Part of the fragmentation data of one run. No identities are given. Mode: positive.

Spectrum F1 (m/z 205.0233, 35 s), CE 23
205.0233:100 202.0890:16 155.9635:9 88.9783:18 54.0056:10

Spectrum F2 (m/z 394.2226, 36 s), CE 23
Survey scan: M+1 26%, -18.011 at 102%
347.0568:76 228.9693:100 202.0890:97 81.8945:70 57.0722:56

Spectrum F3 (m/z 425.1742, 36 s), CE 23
425.1748:100 256.1795:32 198.8657:34 145.0479:41 141.1667:33 106.0440:36 50.0350:38

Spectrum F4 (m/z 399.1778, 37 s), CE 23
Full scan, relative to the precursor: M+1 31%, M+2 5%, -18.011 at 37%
399.1776:100 350.9070:2 269.7522:2 228.9634:4 104.0655:2 91.1097:2

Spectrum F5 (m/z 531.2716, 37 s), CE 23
531.2722:100 188.7381:18 145.0551:19 108.8321:20 98.6762:20 72.2103:17 58.5479:16

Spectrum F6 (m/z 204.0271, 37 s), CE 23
204.0267:100 68.9226:10

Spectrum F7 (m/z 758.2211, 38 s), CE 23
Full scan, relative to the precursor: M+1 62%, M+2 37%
503.1079:72 429.0884:63 415.0359:47 359.0292:21 355.0687:38 341.0178:12 299.0620:100 293.3202:5 281.0512:32 239.0956:11 225.0437:7 221.0847:20 202.0889:9 167.0562:7 149.0451:12 140.0130:5 126.9417:5

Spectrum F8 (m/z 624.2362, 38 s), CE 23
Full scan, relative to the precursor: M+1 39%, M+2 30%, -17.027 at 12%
525.6457:83 437.7265:75 323.8614:84 228.9665:100 203.0711:82 201.8087:74 167.1657:74 104.1145:87 102.9306:73 102.0449:72 88.8709:82 70.0781:79 69.8941:86

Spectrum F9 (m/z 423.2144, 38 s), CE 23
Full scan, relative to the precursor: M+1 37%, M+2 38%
423.2136:100 228.9614:9 219.9161:4 91.9922:4 88.9778:6

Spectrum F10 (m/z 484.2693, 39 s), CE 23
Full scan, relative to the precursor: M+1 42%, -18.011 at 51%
484.2758:100 418.4189:32 327.2000:30 260.0763:30 228.9623:50 202.0658:50

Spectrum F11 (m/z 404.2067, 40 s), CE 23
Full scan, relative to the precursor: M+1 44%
323.2916:47 261.1371:60 228.9689:100 113.0418:43 66.0292:50 59.9265:52 50.0285:47

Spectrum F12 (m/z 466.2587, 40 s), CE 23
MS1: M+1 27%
377.3103:53 360.8664:61 256.7980:58 228.9699:63 202.0891:100

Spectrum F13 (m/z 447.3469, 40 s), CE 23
429.1461:60 379.9730:48 331.8979:52 304.9079:43 266.2445:45 238.7411:57 202.0656:100 145.0921:43 123.9165:55

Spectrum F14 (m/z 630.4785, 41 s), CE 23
615.5922:58 305.7127:61 291.1133:65 228.9726:70 228.9601:100 202.2450:58 144.9483:56 128.1433:56

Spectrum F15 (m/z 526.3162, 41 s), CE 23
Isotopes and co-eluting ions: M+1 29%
308.0409:17 233.2545:18 228.9707:100 203.4047:17 154.5243:17 145.5517:16 122.1937:18 94.5340:19 89.5670:17 82.1908:17

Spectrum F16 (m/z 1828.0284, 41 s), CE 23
815.6965:58 805.3066:55 353.7991:58 299.3728:60 282.8993:55 271.1748:64 202.0658:100

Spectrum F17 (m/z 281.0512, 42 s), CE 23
281.0512:100 261.9897:41 177.1819:44 125.8434:48

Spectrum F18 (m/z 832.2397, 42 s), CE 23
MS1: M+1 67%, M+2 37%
779.8829:9 761.3276:9 712.2330:8 539.7386:12 453.3710:11 433.8691:9 429.0881:20 373.8586:10 359.0292:15 355.0916:10 355.0695:100 317.7997:8 299.0622:27 289.9523:9 281.0502:16 239.0952:12 228.9619:20 221.0846:18

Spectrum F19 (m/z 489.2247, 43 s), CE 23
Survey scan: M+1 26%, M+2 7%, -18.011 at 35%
489.2245:100 379.2189:6 329.7635:5 252.3078:5 228.9690:8 228.9572:6 186.0506:5 67.0174:6

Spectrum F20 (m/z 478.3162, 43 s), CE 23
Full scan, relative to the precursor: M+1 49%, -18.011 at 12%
290.2018:42 256.0616:49 235.0045:48 228.9648:85 202.0657:100 138.8634:48

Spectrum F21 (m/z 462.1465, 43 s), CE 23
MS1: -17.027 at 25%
228.9650:100 220.8143:71 165.9984:78 101.8738:68 61.0326:75

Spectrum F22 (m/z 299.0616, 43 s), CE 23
228.9681:50 225.1273:100 211.2572:44 193.8216:40 169.1227:57 108.0736:44 71.9256:45

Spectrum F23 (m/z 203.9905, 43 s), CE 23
203.9908:100 112.8746:12 64.9971:12 56.9180:12

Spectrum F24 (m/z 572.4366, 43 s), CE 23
555.4079:58 511.0768:66 446.4860:58 439.0255:68 399.2157:63 394.2358:56 228.9680:100 200.8035:59 157.0828:60 130.9196:54 72.0098:58 70.9310:56

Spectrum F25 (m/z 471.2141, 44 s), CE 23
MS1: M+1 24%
471.2136:100 451.8597:14 202.0659:29 163.1734:15 161.1685:14 116.0041:16 104.0341:15 103.0707:15 88.9785:17 75.0536:15

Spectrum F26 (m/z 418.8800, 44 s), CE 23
205.8049:65 202.0657:100 192.1653:60 138.8536:62 114.8399:55 95.0251:69 93.1255:54

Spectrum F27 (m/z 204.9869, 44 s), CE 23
204.9868:100 116.9885:12 88.9782:32 45.9869:11

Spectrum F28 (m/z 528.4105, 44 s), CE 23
301.2700:74 273.2445:77 253.8925:83 251.7330:83 228.9681:96 113.8472:84 89.0597:75 73.0138:100 58.9161:77

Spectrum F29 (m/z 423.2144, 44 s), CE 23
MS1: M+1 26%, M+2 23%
282.7536:47 254.9067:47 228.9745:57 228.9620:100 142.9456:53 139.9344:51 93.9428:44 88.9783:68

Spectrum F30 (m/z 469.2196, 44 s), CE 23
469.2208:100 395.8736:24 221.1489:26 140.1563:21 125.1305:21 122.9068:22 91.0533:23 71.9431:22 65.9411:32 64.9774:27

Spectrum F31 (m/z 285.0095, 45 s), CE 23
228.9977:55 228.9655:100 59.9232:50

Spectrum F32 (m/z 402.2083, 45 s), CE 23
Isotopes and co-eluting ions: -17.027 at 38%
255.1165:34 228.9706:100 227.8921:35 170.9824:33 132.1141:35 100.9799:36 88.0527:35

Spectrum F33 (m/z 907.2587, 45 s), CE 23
802.8411:72 747.8631:67 565.5690:74 355.0718:100 348.7200:89 114.9817:71

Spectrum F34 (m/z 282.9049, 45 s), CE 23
260.8512:16 203.0821:18 202.0779:100

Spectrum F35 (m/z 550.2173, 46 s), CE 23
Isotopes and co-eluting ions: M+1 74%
512.5161:20 342.7293:20 228.9624:20 202.0780:100 107.0017:17 89.0811:18

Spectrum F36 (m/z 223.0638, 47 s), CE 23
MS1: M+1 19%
223.0642:100 202.0785:81 188.7817:18 112.0484:17 86.1151:19 75.8774:17

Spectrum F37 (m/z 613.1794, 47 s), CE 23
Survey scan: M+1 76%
453.7233:16 357.0670:34 356.0705:19 355.0699:24 215.2119:15 202.0782:100 175.8067:19 123.0582:18 82.1045:18

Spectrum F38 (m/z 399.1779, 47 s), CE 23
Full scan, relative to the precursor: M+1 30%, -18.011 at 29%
399.1777:100 289.1901:2 229.1259:2 228.9620:3 227.2370:2 202.0784:13 82.9779:2

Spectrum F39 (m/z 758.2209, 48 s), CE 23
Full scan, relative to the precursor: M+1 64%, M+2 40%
758.2230:6 666.1145:6 503.1070:55 429.0881:67 415.0357:41 359.0284:31 355.0701:53 341.0181:18 299.0616:100 295.1031:9 281.0504:44 242.0086:5 239.0956:15 225.0429:12 221.0846:20 190.2226:5 149.0449:13 108.8467:6

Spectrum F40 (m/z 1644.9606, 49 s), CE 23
1425.6298:82 606.2206:77 502.5967:81 262.4915:75 188.3584:76 164.2850:100 162.0876:72

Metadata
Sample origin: Homo sapiens
MS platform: Thermo Orbitrap Exploris 240
Time: 48 hours post infection
Material: cultured fibroblast cells
Treatment: mock infection
Strain: HFF-hTERT fibroblasts
Sample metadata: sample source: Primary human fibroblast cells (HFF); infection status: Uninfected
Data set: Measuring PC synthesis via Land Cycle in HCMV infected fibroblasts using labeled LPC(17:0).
